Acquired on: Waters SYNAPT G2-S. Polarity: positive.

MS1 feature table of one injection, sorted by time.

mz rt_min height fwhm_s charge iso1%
1054.842 2.51 5.0e2 9 - -
289.109 2.51 4.5e2 8 - -
234.149 2.52 7.0e3 4 - -
843.354 2.52 2.4e3 4 - -
181.086 2.52 1.6e3 4 - -
223.096 2.52 1.6e3 4 - -
369.187 2.52 1.2e3 5 - -
293.147 2.52 9.2e2 5 - -
430.174 2.52 8.5e2 5 - -
310.134 2.52 5.5e2 12 - -
224.093 2.52 5.0e2 6 - -
246.074 2.52 4.3e2 9 - -
196.095 2.54 7.5e3 3 - -
156.066 2.54 5.3e3 4 1 9
197.115 2.54 5.3e3 4 - -
449.106 2.54 5.2e3 6 - -
148.039 2.54 4.9e3 4 - -
259.096 2.54 4.8e3 3 - -
441.189 2.54 4.5e3 5 - -
139.112 2.54 4.3e3 7 - -
166.123 2.54 4.2e3 5 - -
268.094 2.54 3.4e3 5 1 13
155.107 2.54 2.6e3 4 - -
149.060 2.54 2.3e3 5 - -
100.084 2.54 1.8e3 5 - -
343.185 2.54 1.7e3 4 - -
111.117 2.54 1.6e3 3 - -
218.077 2.54 1.4e3 4 - -
287.091 2.54 1.4e3 6 - -
282.131 2.54 1.3e3 5 - -
313.159 2.54 1.0e3 5 - -
272.092 2.54 9.1e2 6 - -
194.117 2.54 9.0e2 11 - -
110.060 2.54 8.7e2 6 - -
258.102 2.54 7.7e2 7 - -
128.070 2.54 7.2e2 10 - -
515.275 2.54 7.1e2 5 - -
391.119 2.54 6.4e2 4 - -
357.171 2.54 6.3e2 8 - -
375.122 2.54 5.5e2 5 - -
229.120 2.54 4.6e2 4 - -
315.144 2.56 5.9e3 4 - -
242.139 2.56 5.8e3 4 1 18
435.128 2.56 1.7e3 3 - -
150.092 2.56 1.5e3 10 - -
427.157 2.56 9.1e2 3 - -
214.144 2.56 6.8e2 11 - -
357.152 2.56 6.4e2 5 - -
205.123 2.56 5.1e2 6 - -
401.124 2.56 5.0e2 7 - -
520.182 2.56 4.4e2 7 - -
372.238 2.56 4.2e2 7 - -
224.128 2.57 3.2e3 4 - -
280.120 2.57 1.6e3 3 - -
399.126 2.57 8.5e2 7 - -
231.102 2.57 8.5e2 3 - -
257.138 2.57 7.0e2 6 - -
129.068 2.57 6.4e2 5 - -
288.125 2.57 4.4e2 13 - -
126.022 2.57 4.0e2 9 - -
248.126 2.59 7.3e3 4 - -
180.138 2.59 2.9e3 5 1 20
208.133 2.59 1.5e3 4 - -
170.081 2.59 1.5e3 4 - -
225.110 2.59 1.3e3 4 - -
158.081 2.59 9.2e2 5 - -
151.039 2.59 4.9e2 5 - -
271.150 2.59 4.3e2 6 - -
248.089 2.61 1.9e3 5 - -
316.122 2.61 6.9e2 9 - -
247.135 2.61 6.3e2 9 - -
162.055 2.61 4.9e2 9 - -
385.180 2.61 4.4e2 5 - -
816.446 2.63 5.1e3 4 - -
233.092 2.63 2.3e3 4 - -
302.141 2.63 2.0e3 3 - -
786.625 2.63 1.9e3 4 2 148
267.121 2.63 1.8e3 8 - -
186.091 2.63 1.4e3 3 - -
192.102 2.63 1.3e3 4 - -
311.147 2.63 1.1e3 10 - -
329.160 2.63 1.1e3 9 - -
285.115 2.63 9.0e2 5 - -
287.146 2.63 8.9e2 5 - -
130.050 2.63 8.3e2 7 - -
911.176 2.63 8.2e2 3 - -
333.142 2.63 8.1e2 6 - -
910.924 2.63 7.9e2 4 2 108
630.105 2.63 7.1e2 4 - -
217.106 2.63 6.5e2 6 - -
943.686 2.63 5.7e2 5 - -
116.975 2.63 5.6e2 32 - -
173.081 2.63 5.3e2 11 - -
239.089 2.63 4.8e2 4 - -
629.503 2.63 4.8e2 7 - -
755.351 2.63 4.6e2 4 - -
206.081 2.64 7.9e3 5 - -
371.131 2.64 6.8e3 5 1 20
188.071 2.64 4.5e3 4 - -
786.880 2.64 3.2e3 8 2 73
160.076 2.64 2.5e3 4 - -
130.065 2.64 1.8e3 4 - -
118.065 2.64 1.6e3 5 - -
387.104 2.64 1.5e3 4 - -
146.060 2.64 1.2e3 6 - -
132.081 2.64 1.1e3 4 - -
629.706 2.64 9.6e2 4 - -
240.159 2.64 8.2e2 8 - -
347.170 2.64 6.4e2 8 - -
629.903 2.64 4.9e2 5 - -
385.146 2.66 6.0e3 4 - -
151.112 2.66 4.9e3 4 - -
173.117 2.66 3.3e3 7 - -
282.108 2.66 2.7e3 4 - -
786.874 2.66 2.2e3 6 2 106
133.101 2.66 1.9e3 6 - -
209.116 2.66 1.4e3 5 - -
297.168 2.66 1.4e3 7 - -
196.134 2.66 9.2e2 8 - -
345.154 2.66 8.3e2 6 - -
366.175 2.66 7.7e2 4 - -
195.100 2.66 7.6e2 5 - -
201.094 2.66 6.4e2 3 - -
186.112 2.66 5.5e2 9 - -
197.129 2.68 5.4e3 3 - -
242.139 2.68 5.3e3 5 - -
413.214 2.68 2.6e3 5 - -
371.167 2.68 1.8e3 6 - -
221.128 2.68 1.6e3 7 - -
175.148 2.68 1.2e3 6 - -
447.094 2.68 1.0e3 6 - -
280.093 2.68 8.7e2 7 - -
193.159 2.68 8.6e2 7 - -
245.155 2.68 8.3e2 13 - -
413.177 2.68 5.9e2 15 - -
250.162 2.68 5.6e2 7 - -
439.291 2.68 4.1e2 10 - -
445.075 2.69 5.1e3 5 - -
383.167 2.69 4.2e3 4 - -
173.132 2.69 2.1e3 6 - -
121.101 2.69 1.9e3 5 - -
273.167 2.69 1.6e3 7 - -
153.091 2.69 1.3e3 5 - -
295.187 2.69 1.2e3 6 - -
181.122 2.69 1.1e3 5 - -
191.143 2.69 1.0e3 7 - -
328.213 2.69 7.9e2 8 - -
145.031 2.69 5.0e2 20 - -
287.146 2.72 3.1e3 5 - -
181.086 2.72 7.2e2 6 - -
259.097 2.72 4.8e2 6 - -
221.079 2.72 4.4e2 7 - -
232.100 2.72 4.2e2 12 - -
164.108 2.72 4.1e2 12 - -
349.123 2.72 3.9e2 11 - -
256.097 2.74 3.5e3 3 - -
269.136 2.74 3.4e3 4 - -
669.819 2.74 2.8e3 5 - -
185.117 2.74 1.4e3 15 - -
223.131 2.74 1.2e3 7 - -
234.149 2.74 9.0e2 7 - -
229.141 2.74 7.5e2 15 - -
460.208 2.76 3.2e3 4 3 64
162.092 2.76 2.6e3 4 - -
161.108 2.76 1.1e3 6 - -
325.198 2.76 9.4e2 4 - -
442.204 2.76 9.3e2 10 - -
198.113 2.76 7.8e2 8 - -
225.124 2.76 5.9e2 7 - -
179.118 2.76 5.5e2 7 - -
240.123 2.76 4.7e2 9 - -
311.142 2.76 3.9e2 13 - -
246.043 2.77 6.3e3 4 - -
207.099 2.77 3.4e3 4 - -
388.232 2.77 2.6e3 6 - -
387.161 2.77 2.3e3 4 1 24
186.091 2.77 1.7e3 3 - -
190.086 2.77 1.4e3 4 - -
252.061 2.77 1.2e3 4 - -
397.218 2.77 1.0e3 3 - -
311.184 2.77 9.7e2 4 - -
293.136 2.77 9.1e2 21 - -
202.053 2.77 6.8e2 3 - -
501.172 2.79 4.8e3 3 - -
193.086 2.79 3.0e3 4 - -
207.100 2.79 2.6e3 8 - -
385.146 2.79 2.0e3 4 - -
174.058 2.79 1.7e3 4 - -
251.088 2.79 1.3e3 4 - -
147.081 2.79 1.2e3 5 - -
165.091 2.79 1.1e3 5 - -
330.227 2.79 7.2e2 5 - -
369.151 2.79 6.8e2 7 - -
137.059 2.79 6.3e2 4 - -
175.075 2.79 4.6e2 13 - -
117.996 2.79 3.8e2 4 - -
107.049 2.81 2.9e3 3 - -
285.148 2.81 2.3e3 7 - -
409.183 2.81 1.6e3 8 - -
159.080 2.81 1.4e3 4 - -
517.143 2.81 1.2e3 3 - -
702.553 2.81 8.0e2 5 - -
120.996 2.81 7.6e2 4 - -
702.346 2.81 7.4e2 5 - -
298.071 2.81 5.3e2 5 - -
100.076 2.81 5.3e2 4 - -
877.929 2.81 4.7e2 4 - -
325.138 2.81 4.6e2 7 - -
826.590 2.81 4.5e2 7 - -
303.158 2.81 4.2e2 5 - -
321.166 2.81 4.1e2 6 - -
170.117 2.83 4.1e3 3 1 15
532.948 2.83 2.9e3 4 3 71
798.920 2.83 2.7e3 4 2 102
224.126 2.83 2.0e3 5 - -
361.148 2.83 1.7e3 6 1 25
401.141 2.83 1.3e3 7 1 26
119.086 2.83 1.2e3 5 - -
210.111 2.83 1.1e3 5 - -
295.152 2.83 9.7e2 13 - -
307.152 2.83 6.6e2 9 - -
369.189 2.83 6.3e2 7 - -
423.162 2.83 5.6e2 11 - -
649.136 2.83 5.5e2 10 - -
826.186 2.83 5.5e2 10 - -
343.137 2.83 5.3e2 7 - -
233.154 2.83 5.2e2 6 - -
386.168 2.83 4.3e2 7 - -
212.128 2.83 4.0e2 5 - -
451.188 2.84 5.0e3 4 2 48
239.126 2.84 1.8e3 4 - -
644.180 2.84 1.2e3 14 1 34
473.174 2.84 6.8e2 5 - -
238.145 2.84 6.8e2 6 - -
702.747 2.84 4.1e2 9 - -
412.201 2.86 3.6e3 6 - -
371.206 2.86 2.3e3 5 - -
214.086 2.86 1.1e3 6 - -
295.187 2.86 1.1e3 4 - -
193.121 2.86 9.5e2 10 - -
306.132 2.86 7.4e2 5 - -
319.162 2.86 6.8e2 5 - -
330.174 2.86 5.3e2 5 - -
825.997 2.86 4.7e2 10 - -
335.185 2.86 4.2e2 9 - -
196.178 2.86 4.1e2 5 - -
349.136 2.88 5.8e3 4 - -
213.185 2.88 5.2e3 6 1 17
491.116 2.88 4.5e3 3 - -
429.209 2.88 3.6e3 5 1 16
331.126 2.88 3.6e3 4 - -
389.216 2.88 2.4e3 5 1 27
235.107 2.88 2.4e3 3 - -
225.043 2.88 2.4e3 3 - -
233.128 2.88 1.8e3 6 - -
275.091 2.88 1.7e3 5 - -
268.154 2.88 1.4e3 4 - -
675.270 2.88 1.1e3 4 - -
612.346 2.88 1.0e3 6 2 93
267.135 2.88 9.6e2 3 - -
285.075 2.88 7.8e2 9 - -
192.102 2.88 7.3e2 6 - -
816.461 2.88 6.8e2 4 - -
181.050 2.88 5.2e2 6 - -
253.177 2.88 5.0e2 6 - -
826.199 2.88 4.9e2 12 - -
279.171 2.88 4.7e2 6 - -
353.195 2.88 4.3e2 7 - -
146.097 2.88 4.3e2 8 - -
240.159 2.89 5.3e3 4 - -
784.357 2.89 3.1e3 5 3 114
588.769 2.89 2.5e3 5 2 45
529.312 2.89 2.1e3 4 - -
588.518 2.89 1.9e3 5 2 108
280.152 2.89 1.7e3 3 - -
451.121 2.89 1.2e3 14 - -
612.598 2.89 1.2e3 5 2 67
203.127 2.89 9.4e2 5 - -
249.147 2.89 9.2e2 5 - -
473.207 2.89 6.0e2 9 - -
413.175 2.89 5.1e2 4 - -
550.291 2.89 4.9e2 7 - -
257.081 2.89 4.7e2 5 - -
316.212 2.89 4.6e2 10 - -
137.132 2.89 4.5e2 6 - -
281.136 2.89 4.1e2 14 - -
271.060 2.91 4.6e3 4 1 13
427.166 2.91 4.6e3 6 - -
121.101 2.91 3.9e3 7 1 10
195.175 2.91 3.8e3 5 - -
387.162 2.91 2.8e3 5 1 18
285.130 2.91 2.1e3 4 - -
107.085 2.91 1.7e3 7 - -
442.127 2.91 1.7e3 6 - -
135.117 2.91 1.7e3 6 - -
235.167 2.91 1.5e3 6 - -
487.195 2.91 9.1e2 4 - -
443.134 2.91 8.2e2 7 - -
525.129 2.91 7.3e2 4 - -
149.133 2.91 6.9e2 7 - -
433.180 2.91 6.3e2 5 - -
413.204 2.91 6.0e2 4 - -
236.168 2.91 5.4e2 27 - -
221.116 2.91 4.7e2 28 - -
803.413 2.93 3.2e3 4 - -
170.060 2.93 1.9e3 4 - -
267.157 2.93 1.1e3 5 - -
253.142 2.93 6.1e2 17 - -
237.110 2.93 5.3e2 10 - -
252.121 2.93 4.9e2 13 - -
282.097 2.95 2.5e3 6 1 19
226.144 2.95 2.2e3 5 - -
273.075 2.95 2.0e3 4 - -
333.142 2.95 1.2e3 3 - -
223.095 2.95 1.0e3 9 - -
293.149 2.95 1.0e3 6 - -
330.101 2.95 9.6e2 6 - -
321.168 2.95 8.6e2 11 - -
146.060 2.96 7.5e3 4 - -
118.065 2.96 6.7e3 4 - -
512.775 2.96 3.8e3 5 2 47
269.172 2.96 3.3e3 11 1 19
253.104 2.96 6.6e2 5 - -
113.964 2.96 6.4e2 16 - -
394.196 2.96 5.5e2 6 - -
225.149 2.96 5.4e2 5 - -
350.163 2.96 4.3e2 5 - -
546.278 2.99 4.5e3 5 - -
546.028 2.99 3.7e3 5 2 75
727.703 2.99 3.5e3 6 3 135
151.076 2.99 2.3e3 5 - -
130.050 2.99 2.3e3 5 - -
412.197 2.99 2.0e3 4 - -
208.094 2.99 1.9e3 4 - -
297.167 2.99 1.6e3 6 - -
401.141 2.99 1.5e3 6 - -
111.080 2.99 1.2e3 5 - -
109.065 2.99 1.1e3 5 - -
241.143 2.99 1.0e3 5 - -
546.780 2.99 9.5e2 5 - -
207.099 2.99 7.9e2 6 - -
309.164 2.99 7.0e2 9 - -
224.059 2.99 6.8e2 6 - -
432.921 2.99 6.4e2 5 - -
178.088 2.99 4.9e2 10 - -
251.140 2.99 4.5e2 8 - -
166.086 2.99 4.0e2 8 - -
130.065 3.01 2.0e3 5 - -
140.107 3.01 1.9e3 4 - -
195.136 3.01 1.0e3 6 - -
191.142 3.01 7.8e2 10 - -
116.976 3.01 6.4e2 22 - -
407.166 3.01 6.1e2 5 - -
401.161 3.01 5.8e2 3 - -
225.110 3.01 5.1e2 15 - -
206.045 3.01 4.9e2 8 - -
293.133 3.01 4.7e2 10 - -
280.097 3.01 4.5e2 21 - -
125.096 3.03 3.3e3 4 - -
167.107 3.03 3.2e3 7 1 15
139.112 3.03 2.1e3 4 - -
447.091 3.03 2.0e3 8 1 19
612.227 3.03 1.3e3 4 - -
316.119 3.03 8.0e2 6 - -
181.122 3.03 7.6e2 10 - -
617.181 3.03 7.2e2 4 - -
262.104 3.03 6.1e2 5 - -
144.992 3.03 5.6e2 30 - -
209.153 3.04 6.5e2 7 - -
132.081 3.04 4.0e2 16 - -
219.138 3.06 7.5e3 4 1 11
416.263 3.06 7.0e3 4 1 21
837.909 3.06 6.7e3 5 2 83
457.087 3.06 4.5e3 4 1 26
123.044 3.06 4.3e3 4 - -
295.151 3.06 2.6e3 5 1 28
558.942 3.06 2.2e3 3 3 86
211.169 3.06 1.9e3 5 - -
107.049 3.06 1.9e3 4 - -
149.096 3.06 1.8e3 5 - -
133.065 3.06 1.8e3 4 - -
285.111 3.06 1.2e3 3 - -
235.188 3.06 1.1e3 4 - -
267.136 3.06 1.1e3 5 - -
255.158 3.06 9.6e2 4 - -
344.241 3.06 6.5e2 9 - -
177.092 3.06 6.4e2 5 - -
315.131 3.06 5.3e2 5 - -
355.047 3.06 5.2e2 6 - -
706.842 3.06 4.5e2 4 - -
227.070 3.06 4.1e2 19 - -
206.081 3.08 6.7e3 4 - -
419.133 3.08 4.0e3 4 - -
662.155 3.08 2.8e3 5 - -
193.159 3.08 1.5e3 6 1 20
175.148 3.08 1.2e3 5 - -
479.166 3.08 1.2e3 5 - -
365.101 3.08 1.1e3 4 - -
204.060 3.08 6.6e2 4 - -
248.050 3.08 5.8e2 4 - -
